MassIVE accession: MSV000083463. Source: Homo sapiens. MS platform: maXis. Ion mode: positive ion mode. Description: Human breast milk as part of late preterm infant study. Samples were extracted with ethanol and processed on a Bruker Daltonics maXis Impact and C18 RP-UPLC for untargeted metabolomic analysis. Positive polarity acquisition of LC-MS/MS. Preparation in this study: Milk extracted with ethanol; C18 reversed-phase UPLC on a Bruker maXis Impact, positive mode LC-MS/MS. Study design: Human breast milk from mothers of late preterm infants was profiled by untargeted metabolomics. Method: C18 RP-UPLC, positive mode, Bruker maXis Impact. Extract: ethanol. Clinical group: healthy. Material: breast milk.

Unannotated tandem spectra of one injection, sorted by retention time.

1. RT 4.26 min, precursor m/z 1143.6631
mz I(rel)
226.1195 9
233.1292 27
261.1245 63
262.1268 10
279.1361 10
300.1719 10
354.1785 18
369.1946 13
376.1883 100
377.1914 22
387.2042 12
453.2482 17
468.2621 15
475.2559 17
486.2738 8
552.3163 19
553.3201 6
663.4036 5
856.5021 7
857.0035 8
906.0356 11
906.5361 12
907.0396 6
927.4962 6
955.5682 18
956.0703 17
956.5740 11
1143.6615 34

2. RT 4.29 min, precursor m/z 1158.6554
mz I(rel)
199.1809 83
227.1757 100
243.1095 25
340.2618 35
415.2607 27
426.2370 50
572.3286 50
572.8328 27
711.4064 43
784.9452 72
785.4475 61
785.9490 29
814.4637 26
824.4904 33
862.4765 71
863.4843 33
866.4754 34
866.9800 32
871.0095 37
871.5066 45
937.5752 24
952.5368 50
953.0385 48
953.5461 26
1143.6527 91
1144.6573 56
1154.6293 25
1158.6538 78

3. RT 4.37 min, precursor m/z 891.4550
mz I(rel)
115.0873 2
120.0813 5
198.1246 6
226.1196 28
227.1230 3
233.1297 3
243.1100 4
244.0943 5
245.1288 2
261.1214 12
318.1468 3
341.1475 12
342.1511 3
358.1736 100
359.1766 16
360.1783 3
408.1940 3
437.2193 2
465.2152 3
471.2571 7
472.2588 2
473.2429 4
507.2637 2
578.2974 4
636.3056 5
788.4393 2
846.4423 10
847.4453 5

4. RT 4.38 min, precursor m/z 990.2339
mz I(rel)
136.0751 9
185.1263 4
215.1391 100
216.1450 15
243.1105 5
261.1248 6
372.1451 5
378.2033 21
379.2075 7
390.2278 7
425.7492 27
426.2537 6
438.2393 4
455.2781 13
464.2256 5
482.2920 10
482.7879 7
538.8270 6
539.3380 7
595.3795 4
691.3497 6
716.4225 5
740.3747 6
780.9512 5
781.4540 7
837.4916 6
850.4831 5
894.0251 4

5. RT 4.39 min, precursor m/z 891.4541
mz I(rel)
115.0874 3
120.0808 6
198.1246 7
226.1192 35
227.1212 4
233.1290 3
243.1100 5
244.0941 5
245.1290 3
261.1219 14
318.1466 5
341.1467 16
344.1971 3
358.1736 100
359.1766 18
360.1792 3
408.1915 4
437.2201 4
465.2161 4
471.2588 8
472.2568 2
473.2426 6
507.2621 3
578.3003 4
636.3050 7
683.3779 2
846.4442 12
847.4453 6

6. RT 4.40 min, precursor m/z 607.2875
mz I(rel)
119.0495 9
120.0825 19
136.0755 100
137.0791 8
147.0443 7
217.1345 32
219.1498 14
233.1292 10
245.1304 19
358.1694 7
399.6999 10
487.2136 7
512.2567 9
512.7561 8
530.7494 8
547.7731 29
548.2757 22
548.7753 7
552.5936 14
552.9341 13
553.2687 18
553.6027 8
579.2823 7
583.7756 11
584.2651 14
584.7696 10
592.2775 18
592.7740 15

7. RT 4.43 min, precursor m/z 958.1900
mz I(rel)
183.1506 4
226.1193 23
227.1056 4
257.1258 4
295.1765 4
323.1726 26
324.1729 5
327.1678 5
341.1833 10
397.2464 5
436.2567 16
437.2591 4
438.2362 100
439.2397 26
440.2452 7
470.2459 5
481.2675 7
511.2890 11
551.3178 4
598.3041 7
624.3734 11
625.3800 4
688.3555 4
691.4064 4
697.3721 9
721.4268 4
834.5076 4
946.5378 5

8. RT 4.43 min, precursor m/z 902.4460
mz I(rel)
120.0822 15
136.0770 10
217.1314 15
226.1203 31
227.1229 9
233.1290 22
245.1305 18
261.1209 31
341.1478 9
342.1769 6
344.1978 19
358.1747 100
359.1775 14
380.1542 8
408.1896 21
409.1971 13
438.2350 7
473.2437 22
474.2382 6
479.2682 11
507.2643 18
508.2661 6
636.3076 25
637.3105 9
820.4219 7
846.4391 8
847.4449 9
902.4440 67

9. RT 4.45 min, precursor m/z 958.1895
mz I(rel)
101.0713 5
212.1398 4
226.1192 26
227.1053 4
257.1263 4
323.1719 23
324.1741 4
325.2136 5
327.1678 6
341.1824 10
342.1854 4
397.2472 4
436.2563 16
437.2609 4
438.2366 100
439.2393 23
440.2472 8
470.2441 5
481.2668 8
511.2872 12
551.3206 4
598.3021 8
624.3721 10
625.3754 4
691.4030 4
697.3718 8
834.5094 4
946.5390 5

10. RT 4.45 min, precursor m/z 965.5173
mz I(rel)
101.0730 8
116.0709 13
183.1496 7
198.1255 6
211.1460 7
226.1189 35
241.1898 8
269.1859 7
323.1718 28
325.2137 12
327.1698 6
341.1824 10
376.1881 8
397.2455 9
436.2567 10
438.2358 100
439.2392 24
440.2493 7
463.2565 7
470.2422 7
481.2657 11
511.2876 8
598.3043 13
624.3762 9
697.3742 9
759.9182 17
760.4215 14
760.9211 6

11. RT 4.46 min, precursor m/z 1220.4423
mz I(rel)
171.1503 59
199.1452 44
233.1292 24
261.1251 31
298.1795 23
366.1407 41
426.2364 46
568.8147 24
572.3312 42
572.8337 38
604.3340 54
604.8348 39
660.8766 42
661.3775 28
703.4047 49
703.9035 35
717.4186 26
759.9453 36
760.4459 27
784.9438 73
785.4456 72
785.9492 32
816.4887 34
816.9941 24
862.4808 49
863.4843 25
1143.6571 100
1144.6576 59

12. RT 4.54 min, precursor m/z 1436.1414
mz I(rel)
110.0723 3
325.1902 3
415.2558 5
426.2355 2
438.2389 22
439.2444 6
448.2302 5
529.3004 4
666.3572 7
667.3633 3
772.4380 3
772.9406 2
862.4811 9
863.4836 6
1143.6479 3
1144.6509 2
1154.6295 2
1231.1947 3
1231.6940 2
1287.2318 2
1287.7385 3
1288.2365 2
1297.7291 3
1298.0538 3
1368.7660 3
1369.2704 3
1369.7720 3
1436.1433 100

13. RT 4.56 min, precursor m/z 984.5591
mz I(rel)
86.0966 3
136.0761 8
215.1399 100
216.1428 12
378.2034 19
379.2086 6
381.7178 4
417.2365 7
417.7384 3
438.2466 8
464.2260 3
473.7767 5
485.2388 2
530.3205 4
577.3104 3
586.8625 2
634.3672 3
691.3602 3
707.9131 4
708.4137 3
740.3717 4
772.4367 5
772.9345 4
829.4871 2
833.4653 3
885.5165 2
946.5496 4
954.4982 2

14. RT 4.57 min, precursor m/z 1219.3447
mz I(rel)
86.0970 16
205.1190 18
296.1628 21
298.1765 16
381.2519 42
409.2454 100
410.2489 23
426.2354 35
522.3289 51
572.3339 29
572.8345 18
636.3690 18
740.3740 17
764.4302 16
784.9422 44
785.4435 37
785.9473 22
862.4814 38
863.4781 20
866.4700 16
866.9740 16
893.4759 24
933.5123 15
1006.5579 15
1043.5724 16
1119.6473 18
1143.6570 51
1144.6564 30

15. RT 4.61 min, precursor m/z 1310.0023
mz I(rel)
136.0765 5
215.1397 100
216.1429 11
226.1185 2
261.1237 3
300.1726 4
354.1777 3
369.1949 5
378.2033 31
379.2058 7
387.2040 4
453.2457 4
468.2626 5
486.2740 3
552.3168 3
577.3125 3
691.3497 3
740.3754 4
854.4174 3
857.0074 2
906.0320 4
906.5339 3
954.5013 4
955.5688 4
956.0686 4
956.5726 3
1068.5509 4
1069.5592 2

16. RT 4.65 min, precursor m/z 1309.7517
mz I(rel)
136.0759 4
215.1396 100
216.1432 10
226.1189 3
261.1250 3
300.1712 5
354.1770 4
369.1922 4
378.2039 31
379.2065 7
387.2018 3
438.2362 2
453.2440 4
468.2628 5
486.2738 4
552.3185 3
577.3139 3
691.3502 3
740.3758 4
854.4173 3
906.0424 3
906.5306 3
954.5080 4
955.5577 3
956.0670 5
956.5701 2
1068.5553 3
1069.5618 2

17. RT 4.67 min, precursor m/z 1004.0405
mz I(rel)
183.1495 3
198.1216 3
199.1810 3
215.1398 10
226.1198 22
227.1235 5
227.1756 5
243.1118 3
261.1221 10
286.1777 3
318.1463 4
341.1480 9
344.1965 4
358.1734 100
359.1764 17
360.1758 2
390.2395 3
471.2595 7
473.2412 6
578.2982 4
675.3558 3
683.3799 4
733.4308 5
734.4283 3
862.4756 6
863.4810 3
935.4650 9
936.4702 5

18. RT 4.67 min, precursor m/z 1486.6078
mz I(rel)
169.1345 6
183.1505 11
211.1451 17
215.1397 90
216.1425 13
230.1139 6
280.1649 10
282.1836 49
286.1759 20
369.1945 6
408.2239 13
410.2403 8
426.2345 24
427.2408 6
440.2534 8
468.2630 6
496.3131 100
497.3163 27
511.2880 13
589.3030 6
624.3750 13
636.3740 11
707.4094 24
708.4136 11
725.4169 6
921.5433 26
922.5500 13
1084.6077 7

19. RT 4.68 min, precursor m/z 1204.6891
mz I(rel)
226.1189 28
233.1288 29
261.1238 59
279.1346 9
309.1574 12
323.1723 11
327.1688 15
354.1782 14
355.2350 11
376.1874 100
377.1920 26
436.2570 16
440.2525 8
453.2462 14
475.2564 14
511.2886 30
552.3143 16
624.3745 25
625.3781 10
697.3727 9
999.0718 9
999.5690 9
1051.6000 32
1052.6062 17
1059.6202 9
1165.1780 15
1165.6803 20
1166.1821 13

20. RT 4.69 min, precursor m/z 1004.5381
mz I(rel)
120.0811 3
198.1253 3
215.1390 11
226.1197 24
227.1216 4
227.1765 4
243.1096 3
244.0921 3
245.1290 3
261.1210 8
318.1457 3
341.1473 9
344.1980 5
358.1732 100
359.1757 17
360.1797 3
437.2202 3
465.2153 5
471.2573 9
473.2424 8
578.2991 4
675.3476 3
683.3778 5
733.4282 5
788.4349 3
862.4708 5
935.4623 8
936.4707 3

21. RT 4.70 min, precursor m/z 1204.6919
mz I(rel)
183.1501 9
226.1192 30
233.1288 36
261.1243 54
279.1352 9
309.1578 12
323.1721 14
327.1672 16
354.1781 17
355.2356 12
376.1876 100
377.1920 24
422.2393 10
436.2577 16
440.2535 14
453.2452 16
475.2560 15
511.2886 33
552.3146 15
624.3721 27
697.3755 10
952.5295 9
1051.6006 30
1052.6094 17
1056.1102 10
1165.1763 17
1165.6755 20
1166.1832 14

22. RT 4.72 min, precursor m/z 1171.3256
mz I(rel)
110.0718 12
183.1506 8
197.1288 18
203.1217 15
211.1445 27
226.1187 10
231.1158 11
242.1876 8
310.2136 21
326.2087 28
328.1711 11
427.2393 17
438.3065 16
439.2942 12
507.2272 9
525.3398 9
540.3218 17
755.4507 18
756.4534 8
969.5591 15
970.0562 15
1062.5894 12
1062.9250 13
1063.2595 8
1094.2841 8
1094.6222 10
1132.9686 8
1171.3251 100

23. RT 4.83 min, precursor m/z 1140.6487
mz I(rel)
101.0713 21
183.1497 48
199.1811 22
205.1188 20
211.1441 25
226.1194 100
323.1723 49
327.1668 37
354.1779 38
355.2356 47
426.2359 27
436.2563 57
440.2498 26
453.2482 24
511.2882 57
552.3145 21
572.3312 33
572.8307 22
624.3725 69
625.3768 27
696.4103 25
697.3682 24
784.9493 22
862.4806 28
946.5389 22
952.5248 22
1051.6005 66
1052.6003 39

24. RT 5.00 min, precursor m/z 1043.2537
mz I(rel)
183.1511 15
211.1455 16
226.1185 35
227.1209 9
257.1250 8
323.1719 25
327.1626 6
339.2050 7
341.1783 11
342.1812 7
388.1692 7
408.2632 7
436.2581 17
437.2655 6
438.2363 100
439.2392 23
440.2467 11
470.2476 7
487.2716 8
511.2857 14
598.3049 8
599.3081 6
624.3737 10
640.3797 10
640.8829 8
946.5396 7
1016.0665 6
1016.3274 6

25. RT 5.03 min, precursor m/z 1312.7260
mz I(rel)
211.1444 24
226.1200 42
268.1675 36
282.1815 41
340.1642 70
367.2344 44
410.2404 100
411.2449 27
453.2471 64
473.2427 29
480.3197 44
523.3271 22
566.3329 68
683.3797 25
733.4307 33
862.4677 43
863.4766 27
973.5031 22
973.9982 27
1011.2286 26
1051.5767 27
1052.0712 41
1071.5647 31
1072.0604 43
1072.6041 48
1073.6125 25
1311.2205 27
1312.7190 30

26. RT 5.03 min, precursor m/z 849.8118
mz I(rel)
116.0724 12
183.1493 18
198.1277 7
198.1499 20
211.1450 12
226.1199 33
227.1076 7
243.1720 9
323.1730 36
324.1725 7
327.1646 10
341.1836 14
342.1852 10
354.2020 30
355.2054 8
436.2564 11
438.2381 100
439.2360 21
440.2439 7
451.2581 9
470.2441 12
511.2866 12
564.3414 18
598.3033 15
624.3718 11
695.3691 8
697.3724 19
698.3671 8

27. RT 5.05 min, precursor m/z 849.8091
mz I(rel)
116.0715 15
183.1505 19
198.1240 6
198.1493 20
211.1460 16
226.1191 50
227.1052 14
243.1685 8
295.1774 10
323.1711 36
327.1709 14
341.1832 16
354.2025 32
355.2040 9
436.2539 16
438.2368 100
439.2401 29
440.2480 8
451.2575 17
470.2436 8
511.2882 11
564.3414 19
598.3024 11
599.2973 6
624.3745 19
625.3801 7
695.3809 8
697.3702 18

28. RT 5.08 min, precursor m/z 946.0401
mz I(rel)
70.0657 12
101.0701 9
129.1039 12
136.0743 20
183.1496 36
187.1079 100
188.1099 12
199.1811 28
211.1442 38
217.1346 25
226.1206 24
227.1756 26
245.1280 28
315.1647 10
340.1597 12
344.1991 17
360.1971 50
408.1951 9
410.2416 17
453.2452 14
473.2406 29
555.3125 10
733.4330 10
820.4341 10
820.7590 16
874.7804 16
875.1274 10
889.4519 10

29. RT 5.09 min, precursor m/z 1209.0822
mz I(rel)
183.1492 4
197.1288 4
211.1441 4
226.1191 22
310.2125 5
323.1720 20
327.1671 5
339.2046 3
341.1806 8
342.1831 3
427.2400 4
436.2587 11
438.2356 100
439.2386 24
440.2459 7
470.2408 4
511.2883 10
540.3204 3
598.3032 5
624.3724 9
697.3670 3
721.4250 4
755.4493 4
834.5145 3
946.5344 4
1059.6237 10
1060.6251 7
1061.6138 3

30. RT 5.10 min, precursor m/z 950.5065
mz I(rel)
86.0970 17
120.0800 13
136.0752 60
183.1509 20
187.1076 67
199.1814 80
211.1441 17
217.1332 39
227.1758 100
228.1796 15
233.1282 13
245.1286 52
261.1240 13
344.1963 30
390.2375 29
473.2389 32
820.4273 30
820.7656 32
821.0983 31
821.4333 21
874.7805 17
875.1185 32
875.4484 19
875.7870 16
888.9558 13
889.4569 21
889.9531 11
950.5045 17

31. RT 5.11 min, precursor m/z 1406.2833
mz I(rel)
187.1087 43
211.1446 10
282.1818 16
297.1562 13
298.1400 10
299.2084 11
315.1670 23
340.1627 13
410.2407 83
411.2440 20
453.2461 12
473.2396 10
523.3242 17
566.3324 16
596.3414 100
597.3419 31
683.3765 8
709.4236 15
710.4257 8
733.4284 16
862.4717 17
863.4742 10
975.5632 10
1052.0721 9
1072.6110 22
1073.6119 14
1161.6603 11
1162.6674 8

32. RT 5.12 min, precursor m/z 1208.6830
mz I(rel)
169.1343 3
183.1499 5
197.1284 3
211.1448 7
226.1182 17
227.1021 5
323.1721 13
324.1731 3
327.1645 4
341.1841 6
342.1877 4
427.2378 4
436.2566 15
438.2361 100
438.3013 3
439.2393 21
440.2445 6
511.2878 10
512.2881 3
540.3199 3
551.3201 3
598.3027 6
624.3713 10
697.3722 4
755.4478 3
1059.6211 10
1060.6235 5
1061.6132 3

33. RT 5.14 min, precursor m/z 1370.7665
mz I(rel)
200.1028 10
211.1441 11
226.1185 16
227.1028 15
244.1294 17
282.1815 17
299.2097 9
340.1614 14
382.2445 7
410.2409 74
411.2432 17
453.2447 15
473.2411 8
508.2769 7
523.3228 12
525.3037 100
526.3091 27
566.3315 19
638.3885 16
683.3795 8
733.4304 13
862.4747 15
863.4769 8
1051.5789 8
1052.0723 8
1072.6068 18
1073.6123 13
1090.6274 11

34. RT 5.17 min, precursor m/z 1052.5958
mz I(rel)
101.0698 5
129.1037 4
155.1168 6
183.1498 30
187.1102 4
197.1305 4
198.1286 4
203.1240 7
211.1440 36
212.1484 5
226.1208 12
231.1162 6
263.1432 12
310.2121 8
324.2274 5
328.1705 5
339.2024 7
360.1953 100
361.1996 21
362.1878 6
427.2368 7
438.3073 10
452.2852 8
470.2414 5
488.2562 7
507.2245 6
525.3412 4
755.4520 6

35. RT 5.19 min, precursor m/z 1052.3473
mz I(rel)
70.0644 7
86.0955 11
110.0718 5
129.1035 6
155.1190 6
169.1354 11
183.1492 33
197.1287 8
203.1225 9
211.1452 33
226.1203 13
231.1195 12
242.1829 9
245.1294 6
263.1453 14
310.2101 8
324.2350 6
328.1687 7
339.2165 6
360.1965 100
361.2007 22
362.1937 8
427.2421 7
452.2845 6
488.2562 10
507.2198 9
540.3276 7
755.4416 8

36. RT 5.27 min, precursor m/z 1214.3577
mz I(rel)
198.1239 11
211.1425 7
226.1191 57
227.1203 7
268.1650 7
282.1856 8
340.1618 17
341.1826 100
342.1864 18
367.2360 9
410.2412 14
422.2423 6
453.2472 9
480.3212 11
537.3066 19
538.3097 9
566.3298 12
676.4438 8
677.4394 6
733.4260 8
776.4610 7
862.4661 8
890.5612 6
1016.6153 7
1017.6244 8
1052.0781 9
1072.6022 6
1085.6769 7

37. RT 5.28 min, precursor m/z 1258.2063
mz I(rel)
183.1504 17
211.1430 27
212.1417 5
226.1185 11
227.1755 6
300.1927 100
301.1989 14
340.1625 26
341.1663 5
413.2757 24
438.2426 5
453.2457 17
454.2495 5
473.2358 11
566.3341 14
567.3278 8
683.3759 6
733.4307 11
856.9504 5
862.4744 7
863.4803 7
865.5167 14
1051.5756 6
1052.5802 5
1072.6089 15
1073.6099 6
1143.6160 7
1144.6216 5

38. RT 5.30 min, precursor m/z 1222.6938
mz I(rel)
199.1797 7
226.1196 23
227.1752 15
229.1550 100
230.1576 11
312.1667 14
340.1632 35
341.1796 16
342.1837 6
342.2400 30
344.1950 8
390.2356 8
425.2596 7
453.2467 30
454.2507 7
473.2406 11
566.3282 28
567.3322 8
683.3815 6
733.4350 13
794.4797 14
795.4841 9
862.4786 15
1051.5760 12
1052.0747 15
1052.5715 9
1072.6182 17
1073.6157 14

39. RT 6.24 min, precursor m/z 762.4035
mz I(rel)
122.0610 9
140.0721 6
152.0700 24
153.0747 4
170.0793 3
184.0730 7
188.0912 9
206.1001 4
220.0378 7
250.0421 3
276.0636 12
277.0703 6
350.1434 4
438.2981 10
439.3090 3
498.2949 3
516.3087 100
517.3126 32
518.3084 6
528.3140 4
529.3169 3
546.3178 19
547.3207 5
564.3304 11
565.3362 5
726.3841 5
727.3926 3
762.4032 4

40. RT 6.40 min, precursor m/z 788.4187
mz I(rel)
122.0618 16
140.0686 7
152.0702 18
184.0737 37
188.0936 11
220.0362 12
276.0621 14
350.1473 7
464.3166 5
542.3276 100
543.3286 29
544.3246 12
572.3395 17
573.3374 12
590.3478 24

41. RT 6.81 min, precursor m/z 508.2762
mz I(rel)
104.1070 31
125.0006 11
167.9799 6
184.0729 100
185.0760 4
334.3129 9
365.3060 23
366.3078 5
447.2246 39
448.2323 15
492.3383 4
508.2824 28

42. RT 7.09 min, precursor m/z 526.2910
mz I(rel)
104.1063 5
124.9330 10
167.9805 35
184.0747 40
185.0725 5
185.9886 5
214.9884 6
234.9965 9
341.3025 32
342.3086 12
354.2926 5
465.1700 5
465.2370 100
466.2409 26
467.2358 7
483.2481 5
484.2458 5
524.3678 5
526.2887 81

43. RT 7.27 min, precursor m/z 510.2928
mz I(rel)
124.9368 14
167.9803 32
185.9888 8
449.2410 100
450.2481 25
468.2611 5
507.3288 5
508.3344 8
510.2928 73

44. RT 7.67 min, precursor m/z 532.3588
mz I(rel)
319.1116 56
375.1715 100
376.1784 57
431.2333 36
487.2942 57
488.3002 23

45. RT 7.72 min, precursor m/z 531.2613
mz I(rel)
375.1739 10
431.2377 4
489.2998 7
531.2622 100

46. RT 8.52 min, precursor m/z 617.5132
mz I(rel)
269.9407 2
274.9348 2
287.9470 2
289.9437 4
290.9265 3
291.9385 2
309.9531 2
331.9529 7
333.9479 3
349.9680 3
351.9596 8
353.9570 4
373.9626 2
393.9684 14
395.9700 3
413.9747 11
415.9712 13
433.9849 2
455.9890 14
457.9829 5
475.9933 18
477.9882 31
478.9837 2
494.0062 3
540.0054 86
541.0109 4
558.0174 30
617.5125 100

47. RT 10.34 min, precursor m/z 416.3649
mz I(rel)
122.0723 3
150.0681 29
151.0752 100
152.0790 11
177.0933 7
191.1055 25
416.3620 30

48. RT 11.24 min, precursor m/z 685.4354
mz I(rel)
683.5139 2
685.4360 100

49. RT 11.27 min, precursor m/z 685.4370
mz I(rel)
685.2834 1
685.4372 100

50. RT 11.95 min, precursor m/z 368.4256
mz I(rel)
324.3245 7
368.4260 100

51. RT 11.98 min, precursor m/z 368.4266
mz I(rel)
324.3238 5
368.4270 100
